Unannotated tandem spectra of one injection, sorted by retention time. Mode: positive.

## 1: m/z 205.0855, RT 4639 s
{104.144, 169}
{105.069, 56}
{137.157, 30}
{145.175, 71}
{145.982, 47}
{147.174, 214}
{149.076, 790}
{161.180, 93}
{162.192, 52}
{163.106, 1000}
{164.076, 95}
{177.214, 70}
{188.124, 480}
{189.007, 31}

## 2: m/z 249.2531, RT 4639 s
{118.122, 377}
{132.138, 1000}
{192.137, 33}

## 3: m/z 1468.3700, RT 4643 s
{500.455, 193}
{876.654, 508}
{893.528, 158}
{968.070, 173}
{1091.115, 228}
{1251.639, 223}
{1298.834, 158}
{1310.017, 277}
{1383.450, 171}
{1424.875, 160}
{1431.334, 148}
{1434.136, 157}
{1450.416, 947}
{1451.494, 1000}

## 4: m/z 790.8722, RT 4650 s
{121.028, 58}
{184.073, 90}
{282.315, 51}
{300.325, 1000}
{338.377, 107}
{534.596, 67}
{790.878, 120}

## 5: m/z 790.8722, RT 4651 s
{300.364, 1000}
{605.636, 164}
{772.765, 45}
{773.775, 74}

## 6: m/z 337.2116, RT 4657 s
{179.000, 105}
{225.194, 63}
{238.130, 103}
{251.196, 61}
{253.026, 107}
{277.226, 186}
{279.078, 81}
{280.084, 78}
{292.232, 82}
{293.141, 75}
{295.240, 70}
{301.335, 127}
{319.191, 1000}
{320.233, 132}

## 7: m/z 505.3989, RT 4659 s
{281.080, 85}
{283.021, 116}
{417.154, 79}
{420.290, 194}
{444.540, 80}
{445.373, 273}
{447.188, 189}
{461.551, 158}
{462.477, 84}
{463.343, 128}
{469.441, 101}
{470.344, 79}
{487.449, 1000}
{488.315, 230}

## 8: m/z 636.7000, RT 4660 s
{356.358, 47}
{552.203, 64}
{576.664, 75}
{579.111, 48}
{581.366, 63}
{600.980, 58}
{618.789, 1000}
{619.808, 714}
{628.279, 51}

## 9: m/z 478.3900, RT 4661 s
{263.900, 40}
{304.903, 138}
{322.914, 281}
{360.838, 272}
{418.854, 53}
{419.851, 1000}
{437.861, 36}
{478.390, 44}

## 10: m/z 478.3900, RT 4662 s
{361.040, 186}
{393.122, 527}
{394.050, 182}
{415.196, 225}
{418.230, 348}
{419.103, 321}
{420.102, 607}
{421.003, 235}
{436.382, 188}
{437.207, 190}
{443.405, 203}
{459.761, 212}
{460.407, 1000}
{461.288, 963}

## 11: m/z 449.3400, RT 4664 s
{119.943, 389}
{123.116, 587}
{137.849, 451}
{149.023, 1000}
{414.349, 465}
{425.771, 847}

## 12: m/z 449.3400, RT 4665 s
{289.284, 122}
{290.257, 224}
{291.229, 319}
{363.896, 123}
{365.208, 258}
{389.288, 357}
{390.325, 130}
{391.263, 288}
{393.291, 112}
{405.275, 137}
{413.385, 253}
{431.436, 1000}
{432.269, 334}
{433.122, 167}

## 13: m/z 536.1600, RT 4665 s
{149.044, 413}
{167.055, 151}
{221.084, 99}
{223.063, 96}
{281.050, 572}
{299.061, 1000}
{320.919, 150}
{344.976, 129}
{359.027, 161}
{415.035, 520}
{417.856, 486}
{451.861, 121}
{476.758, 169}
{476.869, 937}

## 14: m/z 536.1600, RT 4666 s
{281.064, 194}
{475.973, 31}
{476.973, 54}
{503.132, 384}
{519.158, 1000}
{519.927, 42}

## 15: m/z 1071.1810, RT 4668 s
{761.096, 100}
{767.044, 128}
{818.545, 110}
{830.105, 109}
{878.594, 90}
{883.953, 104}
{894.117, 93}
{986.063, 292}
{986.721, 120}
{1011.194, 193}
{1026.880, 106}
{1043.044, 105}
{1053.182, 1000}
{1054.221, 694}

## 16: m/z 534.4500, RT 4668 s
{288.909, 63}
{317.912, 58}
{320.918, 78}
{322.914, 85}
{347.920, 108}
{360.838, 93}
{415.860, 258}
{433.869, 88}
{474.763, 288}
{474.872, 1000}
{475.758, 64}
{475.872, 215}
{492.882, 226}
{493.881, 82}

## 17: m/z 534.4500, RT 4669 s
{348.386, 110}
{422.878, 119}
{449.079, 483}
{450.167, 151}
{458.435, 112}
{474.408, 480}
{475.169, 323}
{475.910, 212}
{476.519, 166}
{499.411, 98}
{500.403, 95}
{516.465, 1000}
{517.442, 879}
{525.390, 142}

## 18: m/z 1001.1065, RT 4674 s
{806.634, 134}
{811.691, 195}
{830.402, 143}
{873.073, 117}
{882.053, 122}
{916.541, 494}
{926.073, 129}
{940.671, 294}
{941.471, 312}
{943.098, 149}
{958.936, 201}
{966.882, 135}
{983.183, 1000}
{984.214, 492}

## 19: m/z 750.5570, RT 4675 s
{361.362, 138}
{387.072, 527}
{390.389, 185}
{517.993, 184}
{609.595, 116}
{626.670, 124}
{627.793, 106}
{663.679, 101}
{665.494, 264}
{678.579, 208}
{707.584, 1000}
{709.496, 122}
{732.689, 638}
{733.672, 168}

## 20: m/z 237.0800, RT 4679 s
{116.968, 367}
{134.978, 41}
{195.036, 1000}
{237.082, 129}

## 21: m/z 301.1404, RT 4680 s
{140.116, 511}
{170.895, 215}
{172.218, 155}
{193.107, 137}
{220.188, 166}
{241.180, 1000}
{242.283, 197}
{243.057, 222}
{244.170, 134}
{245.147, 958}
{273.312, 154}
{282.182, 321}
{283.185, 737}
{284.216, 272}

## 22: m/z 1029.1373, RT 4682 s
{234.197, 114}
{338.687, 182}
{688.792, 129}
{755.535, 125}
{775.711, 146}
{839.799, 135}
{924.020, 176}
{943.715, 130}
{944.698, 244}
{959.870, 142}
{969.908, 133}
{998.693, 530}
{1011.137, 889}
{1012.156, 1000}

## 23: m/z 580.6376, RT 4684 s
{268.321, 65}
{324.372, 190}
{419.862, 92}
{463.201, 54}
{495.027, 65}
{520.151, 111}
{521.068, 150}
{522.248, 68}
{523.297, 50}
{545.427, 56}
{562.640, 1000}
{563.701, 727}
{564.422, 50}

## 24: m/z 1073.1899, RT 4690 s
{643.879, 109}
{927.509, 172}
{979.494, 155}
{988.135, 349}
{988.869, 139}
{1013.019, 240}
{1015.364, 118}
{1016.077, 155}
{1037.982, 179}
{1055.138, 484}
{1056.133, 567}
{1057.235, 170}
{1064.112, 114}
{1073.187, 1000}

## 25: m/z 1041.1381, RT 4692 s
{788.728, 115}
{789.574, 131}
{881.849, 102}
{896.840, 185}
{929.449, 219}
{956.061, 175}
{956.824, 141}
{981.235, 248}
{983.747, 108}
{999.078, 125}
{1006.255, 151}
{1009.448, 150}
{1023.190, 1000}
{1024.038, 465}

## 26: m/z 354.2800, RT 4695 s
{103.070, 1000}
{118.128, 323}
{175.104, 634}
{336.358, 103}
{337.255, 340}

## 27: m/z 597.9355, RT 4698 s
{427.706, 102}
{510.559, 103}
{511.418, 110}
{513.336, 414}
{531.742, 144}
{537.764, 451}
{538.765, 151}
{540.178, 229}
{552.611, 139}
{553.613, 129}
{562.049, 117}
{579.630, 295}
{580.602, 1000}
{581.589, 795}

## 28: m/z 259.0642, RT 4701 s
{98.136, 154}
{162.075, 1000}
{185.186, 615}
{198.182, 363}
{199.128, 922}
{200.123, 226}
{202.225, 335}
{203.171, 159}
{216.272, 177}
{217.141, 361}
{227.194, 141}
{229.171, 273}
{241.167, 638}
{242.245, 294}

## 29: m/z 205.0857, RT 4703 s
{71.080, 44}
{99.088, 36}
{104.137, 216}
{130.172, 46}
{135.079, 93}
{143.036, 42}
{145.065, 44}
{146.151, 38}
{149.030, 1000}
{163.008, 912}
{164.025, 189}
{187.173, 614}
{188.022, 144}

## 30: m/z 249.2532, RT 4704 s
{118.122, 363}
{132.138, 1000}
{192.137, 41}

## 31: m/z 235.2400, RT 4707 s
{118.097, 1000}
{132.082, 55}
{138.078, 174}
{153.198, 39}
{175.099, 52}
{178.126, 220}
{193.015, 111}
{217.157, 40}

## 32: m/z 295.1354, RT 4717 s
{140.139, 93}
{178.167, 90}
{179.109, 63}
{180.203, 114}
{181.180, 112}
{195.170, 103}
{196.205, 293}
{220.231, 93}
{235.211, 100}
{237.131, 157}
{238.184, 1000}
{253.178, 71}
{277.161, 461}
{278.222, 349}

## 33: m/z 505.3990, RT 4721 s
{251.118, 74}
{281.124, 95}
{283.109, 207}
{417.172, 233}
{420.980, 369}
{430.916, 77}
{433.327, 151}
{445.254, 254}
{446.216, 95}
{447.269, 330}
{461.981, 74}
{487.449, 1000}
{488.338, 401}
{497.531, 143}

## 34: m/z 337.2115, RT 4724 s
{138.127, 55}
{165.168, 63}
{179.052, 67}
{204.250, 50}
{238.214, 114}
{249.295, 59}
{253.134, 99}
{277.061, 325}
{279.204, 196}
{280.278, 78}
{294.252, 51}
{295.229, 111}
{319.239, 1000}
{320.179, 205}

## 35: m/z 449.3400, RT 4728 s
{99.888, 723}
{123.116, 1000}
{127.110, 854}
{128.981, 901}
{199.039, 749}
{274.969, 897}
{381.328, 796}
{425.763, 848}

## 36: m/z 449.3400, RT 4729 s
{141.026, 122}
{142.097, 114}
{290.025, 287}
{291.217, 204}
{308.260, 127}
{365.124, 119}
{389.210, 332}
{391.231, 237}
{392.267, 152}
{407.230, 160}
{431.327, 1000}
{432.310, 228}
{433.192, 339}
{440.711, 127}

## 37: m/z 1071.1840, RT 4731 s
{620.807, 210}
{817.618, 188}
{982.464, 252}
{986.325, 265}
{987.005, 183}
{989.813, 245}
{1009.195, 221}
{1011.131, 295}
{1031.311, 281}
{1036.033, 206}
{1041.117, 245}
{1052.904, 396}
{1054.308, 1000}
{1063.060, 190}

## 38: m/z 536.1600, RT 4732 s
{149.044, 501}
{167.055, 183}
{221.084, 109}
{281.050, 567}
{299.061, 1000}
{320.919, 202}
{322.914, 113}
{344.976, 265}
{358.843, 175}
{359.027, 137}
{415.035, 358}
{417.856, 720}
{476.758, 108}
{476.869, 497}

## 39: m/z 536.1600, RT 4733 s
{281.021, 243}
{475.878, 33}
{476.866, 54}
{503.097, 349}
{519.103, 1000}
{519.754, 43}

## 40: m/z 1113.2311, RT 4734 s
{477.376, 242}
{878.609, 295}
{883.938, 448}
{927.826, 423}
{940.092, 271}
{977.154, 291}
{1023.015, 445}
{1029.406, 311}
{1053.533, 293}
{1054.341, 777}
{1054.986, 360}
{1075.400, 386}
{1076.321, 702}
{1096.389, 1000}

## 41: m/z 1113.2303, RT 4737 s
{778.090, 193}
{793.435, 271}
{860.592, 236}
{901.037, 222}
{1034.118, 328}
{1036.016, 209}
{1041.527, 200}
{1060.072, 340}
{1071.221, 306}
{1075.292, 190}
{1079.707, 291}
{1085.131, 165}
{1095.335, 1000}
{1096.017, 261}

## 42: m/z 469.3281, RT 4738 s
{213.154, 260}
{329.304, 308}
{384.269, 199}
{385.221, 375}
{387.022, 190}
{409.330, 479}
{410.240, 201}
{411.277, 268}
{412.179, 136}
{433.401, 117}
{450.491, 108}
{451.379, 1000}
{452.414, 636}
{460.790, 120}

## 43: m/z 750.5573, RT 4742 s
{386.983, 597}
{390.433, 358}
{517.789, 207}
{596.865, 166}
{626.776, 185}
{652.788, 212}
{662.769, 134}
{665.284, 190}
{668.926, 155}
{690.495, 392}
{692.536, 348}
{707.606, 1000}
{732.748, 843}
{733.694, 266}

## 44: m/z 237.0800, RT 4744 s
{116.968, 363}
{134.978, 42}
{195.036, 1000}
{237.082, 128}

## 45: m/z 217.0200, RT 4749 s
{112.135, 38}
{142.030, 43}
{155.085, 207}
{157.133, 1000}
{158.022, 478}
{161.167, 68}
{173.126, 163}
{175.191, 63}
{175.997, 676}
{181.049, 58}
{189.215, 64}
{198.234, 56}
{199.142, 400}
{200.076, 202}

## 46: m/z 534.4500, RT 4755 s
{288.908, 350}
{300.909, 248}
{306.917, 209}
{318.922, 152}
{320.917, 158}
{347.922, 180}
{356.847, 156}
{360.835, 177}
{415.860, 767}
{433.869, 171}
{474.766, 202}
{474.871, 1000}
{475.874, 248}
{492.881, 294}

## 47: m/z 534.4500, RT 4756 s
{416.018, 215}
{446.393, 115}
{449.187, 415}
{450.297, 137}
{474.058, 553}
{475.036, 511}
{476.188, 270}
{492.817, 162}
{498.364, 173}
{499.350, 118}
{516.356, 1000}
{517.386, 736}
{518.450, 117}
{525.976, 167}

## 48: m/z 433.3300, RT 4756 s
{92.990, 37}
{98.984, 1000}
{149.023, 147}
{154.120, 118}
{208.952, 195}
{210.950, 268}
{239.001, 65}
{270.988, 47}
{275.075, 39}
{282.138, 37}
{320.917, 81}
{363.022, 42}
{374.829, 41}
{392.846, 94}

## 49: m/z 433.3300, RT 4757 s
{99.125, 200}
{127.099, 499}
{141.172, 470}
{275.147, 1000}
{289.168, 404}
{307.233, 217}
{320.948, 848}
{322.975, 525}
{373.198, 393}
{374.172, 169}
{375.208, 367}
{376.198, 176}
{415.313, 854}
{416.336, 627}

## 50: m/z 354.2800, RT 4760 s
{103.046, 1000}
{118.112, 327}
{175.072, 619}
{337.255, 307}

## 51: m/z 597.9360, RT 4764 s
{452.303, 134}
{454.912, 182}
{510.327, 125}
{512.931, 461}
{537.422, 207}
{538.224, 992}
{539.709, 222}
{540.555, 241}
{556.484, 170}
{562.486, 210}
{579.487, 654}
{580.509, 1000}
{581.591, 973}
{588.993, 158}

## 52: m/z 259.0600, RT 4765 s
{156.131, 118}
{162.191, 1000}
{175.175, 66}
{185.172, 291}
{198.230, 140}
{199.082, 528}
{200.118, 259}
{202.060, 176}
{217.183, 215}
{218.213, 64}
{231.289, 101}
{240.292, 169}
{241.153, 338}
{242.216, 179}

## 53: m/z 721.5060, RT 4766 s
{184.183, 159}
{595.362, 566}
{632.573, 189}
{636.018, 402}
{637.080, 388}
{661.319, 582}
{662.312, 155}
{663.600, 219}
{677.264, 188}
{679.608, 300}
{685.560, 174}
{703.287, 1000}
{704.472, 672}
{705.619, 237}

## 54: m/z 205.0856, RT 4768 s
{117.109, 50}
{123.128, 48}
{127.047, 59}
{146.987, 117}
{149.189, 813}
{161.068, 128}
{163.012, 1000}
{164.062, 179}
{172.174, 34}
{187.172, 245}
{188.228, 199}

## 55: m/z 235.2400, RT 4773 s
{118.131, 1000}
{132.144, 87}
{136.173, 35}
{138.115, 175}
{153.146, 30}
{175.046, 56}
{178.160, 199}
{193.047, 104}
{217.251, 64}

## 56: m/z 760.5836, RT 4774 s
{184.066, 1000}
{281.049, 75}
{431.306, 46}
{503.266, 32}
{504.380, 46}
{505.292, 79}
{506.286, 30}
{509.485, 32}
{524.686, 77}
{547.377, 54}
{675.672, 58}
{742.637, 129}
{743.633, 127}

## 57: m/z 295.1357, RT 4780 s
{140.157, 110}
{178.195, 102}
{180.205, 158}
{181.195, 123}
{196.188, 395}
{220.248, 95}
{231.987, 35}
{237.155, 49}
{238.200, 1000}
{239.039, 65}
{252.211, 54}
{253.200, 58}
{277.236, 952}
{278.291, 378}

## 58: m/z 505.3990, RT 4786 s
{281.226, 116}
{283.158, 158}
{417.246, 149}
{418.433, 113}
{420.060, 124}
{420.948, 265}
{431.419, 116}
{445.433, 251}
{447.367, 290}
{469.457, 157}
{487.440, 1000}
{488.421, 114}
{489.359, 110}
{497.133, 165}

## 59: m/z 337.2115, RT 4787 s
{179.220, 174}
{207.146, 63}
{237.883, 108}
{252.110, 67}
{253.017, 99}
{263.189, 66}
{277.256, 313}
{278.125, 81}
{279.091, 105}
{280.216, 149}
{295.272, 129}
{301.245, 127}
{319.321, 1000}
{320.361, 75}

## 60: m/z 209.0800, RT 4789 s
{149.034, 1000}
{151.098, 80}
{167.029, 657}
{191.054, 979}
{192.071, 116}

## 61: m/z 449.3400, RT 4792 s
{289.078, 139}
{290.221, 311}
{291.296, 224}
{331.690, 99}
{389.275, 374}
{390.250, 122}
{391.310, 319}
{392.390, 116}
{403.852, 109}
{407.341, 138}
{413.363, 161}
{431.381, 1000}
{432.249, 312}
{433.221, 280}

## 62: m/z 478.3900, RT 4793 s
{304.903, 163}
{322.914, 284}
{360.838, 290}
{418.855, 74}
{419.851, 1000}
{437.861, 47}

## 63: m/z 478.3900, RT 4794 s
{313.043, 127}
{360.901, 122}
{393.031, 234}
{393.921, 150}
{418.290, 439}
{419.178, 217}
{419.974, 214}
{421.050, 240}
{436.489, 138}
{443.453, 131}
{459.755, 113}
{460.438, 1000}
{461.421, 861}
{462.356, 143}

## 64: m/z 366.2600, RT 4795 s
{221.183, 133}
{249.191, 135}
{282.115, 132}
{306.145, 567}
{308.161, 218}
{309.079, 471}
{320.310, 136}
{322.159, 174}
{323.177, 129}
{324.235, 272}
{325.289, 132}
{330.335, 129}
{348.339, 1000}
{349.237, 675}

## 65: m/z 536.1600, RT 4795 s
{149.044, 404}
{167.055, 138}
{221.084, 104}
{223.063, 97}
{281.050, 558}
{299.061, 1000}
{320.918, 166}
{344.975, 123}
{359.027, 155}
{415.035, 554}
{417.856, 475}
{451.861, 126}
{476.757, 150}
{476.869, 942}

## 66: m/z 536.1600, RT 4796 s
{281.011, 221}
{476.038, 32}
{476.900, 62}
{503.140, 393}
{517.681, 37}
{519.134, 1000}

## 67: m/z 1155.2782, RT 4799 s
{524.664, 179}
{795.942, 172}
{868.117, 183}
{880.846, 247}
{945.533, 289}
{951.949, 376}
{985.403, 291}
{1010.714, 168}
{1023.941, 164}
{1070.730, 234}
{1096.349, 424}
{1111.491, 307}
{1119.737, 362}
{1137.190, 1000}

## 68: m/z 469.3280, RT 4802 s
{213.142, 123}
{329.248, 474}
{330.242, 116}
{384.153, 187}
{385.228, 206}
{387.035, 157}
{409.433, 448}
{411.357, 221}
{423.385, 126}
{427.362, 110}
{437.143, 122}
{451.324, 1000}
{452.328, 603}
{461.068, 172}

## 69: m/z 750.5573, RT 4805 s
{386.993, 480}
{390.217, 193}
{517.908, 358}
{626.687, 264}
{652.650, 198}
{665.434, 502}
{676.512, 173}
{690.462, 329}
{691.397, 192}
{692.502, 231}
{707.631, 1000}
{732.583, 711}
{733.688, 414}
{734.576, 180}

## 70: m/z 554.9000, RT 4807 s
{313.315, 38}
{314.287, 43}
{470.101, 53}
{494.522, 40}
{495.317, 70}
{496.461, 58}
{512.727, 34}
{518.983, 32}
{519.692, 32}
{536.594, 209}
{537.783, 1000}
{538.429, 83}

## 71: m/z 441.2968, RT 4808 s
{129.063, 151}
{185.108, 198}
{315.238, 449}
{323.284, 117}
{327.340, 111}
{357.240, 487}
{381.265, 605}
{383.345, 132}
{385.305, 103}
{395.319, 98}
{397.484, 123}
{422.364, 118}
{423.383, 1000}
{424.285, 298}

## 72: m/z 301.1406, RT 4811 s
{179.078, 85}
{239.287, 157}
{240.274, 436}
{241.233, 479}
{243.052, 131}
{244.300, 167}
{245.244, 517}
{254.817, 172}
{256.276, 136}
{258.169, 190}
{273.298, 165}
{282.295, 86}
{283.201, 1000}
{284.238, 229}

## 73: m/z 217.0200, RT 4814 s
{113.124, 41}
{115.068, 128}
{131.146, 74}
{141.093, 49}
{155.200, 97}
{156.135, 55}
{157.171, 906}
{158.065, 436}
{159.111, 55}
{173.041, 250}
{175.211, 136}
{176.059, 1000}
{199.084, 408}
{200.203, 59}

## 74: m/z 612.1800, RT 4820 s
{149.044, 371}
{221.084, 372}
{223.079, 151}
{239.094, 205}
{281.050, 130}
{285.009, 401}
{286.009, 127}
{287.006, 308}
{299.061, 220}
{301.058, 188}
{355.069, 585}
{356.070, 403}
{357.066, 1000}
{402.982, 168}

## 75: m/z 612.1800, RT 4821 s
{221.190, 46}
{223.073, 44}
{281.140, 53}
{283.090, 38}
{355.083, 574}
{356.090, 347}
{357.044, 1000}
{373.067, 53}
{527.258, 43}
{579.098, 108}
{593.534, 56}
{594.486, 94}
{595.429, 139}

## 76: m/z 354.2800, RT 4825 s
{103.051, 1000}
{118.129, 415}
{175.115, 606}
{337.289, 310}

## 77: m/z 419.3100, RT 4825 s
{149.023, 257}
{335.831, 33}
{359.829, 32}
{360.838, 1000}
{378.852, 31}

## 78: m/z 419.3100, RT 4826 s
{85.076, 176}
{127.115, 553}
{149.007, 143}
{275.071, 1000}
{293.219, 280}
{359.106, 98}
{360.131, 31}
{361.083, 108}
{401.420, 177}
{402.344, 87}

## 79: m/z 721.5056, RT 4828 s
{185.130, 173}
{578.617, 171}
{595.388, 602}
{597.634, 207}
{637.283, 279}
{660.954, 233}
{661.708, 381}
{662.563, 211}
{677.441, 191}
{679.541, 186}
{703.673, 1000}
{704.624, 478}
{705.671, 186}
{706.564, 240}

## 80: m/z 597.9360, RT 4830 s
{341.170, 110}
{461.683, 125}
{469.512, 119}
{513.081, 870}
{537.216, 135}
{538.045, 373}
{539.695, 170}
{553.123, 106}
{554.213, 208}
{562.334, 241}
{579.549, 868}
{580.540, 750}
{581.422, 1000}
{589.304, 161}

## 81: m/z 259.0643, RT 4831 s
{143.992, 113}
{162.060, 1000}
{185.175, 505}
{197.237, 140}
{198.217, 323}
{199.244, 528}
{200.227, 346}
{202.256, 374}
{203.203, 159}
{217.170, 387}
{229.122, 375}
{231.098, 104}
{241.191, 634}
{242.150, 220}

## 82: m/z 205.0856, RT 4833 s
{126.975, 32}
{132.969, 79}
{144.085, 39}
{145.123, 36}
{146.930, 38}
{148.044, 71}
{149.037, 588}
{163.002, 1000}
{164.006, 263}
{187.166, 160}
{188.116, 224}

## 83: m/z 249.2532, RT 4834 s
{118.122, 383}
{132.138, 1000}
{192.138, 41}

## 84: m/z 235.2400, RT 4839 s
{118.131, 1000}
{132.096, 62}
{138.085, 140}
{175.063, 52}
{178.129, 189}
{193.030, 112}
{217.056, 56}

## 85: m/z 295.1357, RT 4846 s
{179.119, 72}
{180.207, 116}
{181.164, 215}
{182.177, 71}
{195.179, 74}
{196.224, 296}
{207.148, 120}
{220.228, 121}
{235.225, 188}
{238.185, 1000}
{239.191, 93}
{259.162, 99}
{277.255, 796}
{278.202, 642}

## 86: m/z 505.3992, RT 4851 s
{174.133, 132}
{281.108, 140}
{283.150, 262}
{417.199, 161}
{420.074, 213}
{421.024, 170}
{445.224, 274}
{447.376, 428}
{449.463, 103}
{463.167, 272}
{469.448, 197}
{487.358, 1000}
{488.405, 439}
{497.066, 394}

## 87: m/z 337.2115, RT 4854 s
{137.166, 91}
{169.113, 68}
{179.036, 219}
{205.200, 53}
{219.179, 60}
{221.179, 68}
{253.094, 71}
{261.151, 54}
{265.331, 162}
{277.247, 632}
{279.131, 133}
{295.222, 133}
{319.309, 1000}
{320.155, 264}

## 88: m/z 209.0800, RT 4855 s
{149.035, 857}
{152.143, 173}
{167.002, 508}
{191.027, 1000}
{192.089, 74}

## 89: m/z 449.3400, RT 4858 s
{141.125, 134}
{290.035, 255}
{291.225, 216}
{309.263, 267}
{365.161, 116}
{377.796, 94}
{389.234, 315}
{391.347, 214}
{407.416, 80}
{413.311, 85}
{431.457, 1000}
{432.341, 250}
{433.249, 226}
{440.455, 94}

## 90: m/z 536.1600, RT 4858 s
{149.044, 422}
{167.055, 133}
{221.084, 101}
{223.063, 100}
{281.050, 580}
{299.061, 1000}
{320.918, 148}
{344.976, 129}
{359.028, 145}
{415.035, 507}
{417.856, 450}
{451.862, 137}
{476.757, 116}
{476.869, 922}

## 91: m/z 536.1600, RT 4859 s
{281.040, 265}
{417.851, 31}
{475.893, 31}
{476.917, 56}
{503.112, 399}
{519.105, 1000}
{519.711, 41}

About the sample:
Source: Homo sapiens
MS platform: LTQ Orbitrap Velos
Method: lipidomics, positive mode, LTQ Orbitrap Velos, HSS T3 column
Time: 36 h
Treatment: mock infection
Extract: MPLEx chloroform/methanol, organic phase
Material: primary human airway epithelial cells
Title: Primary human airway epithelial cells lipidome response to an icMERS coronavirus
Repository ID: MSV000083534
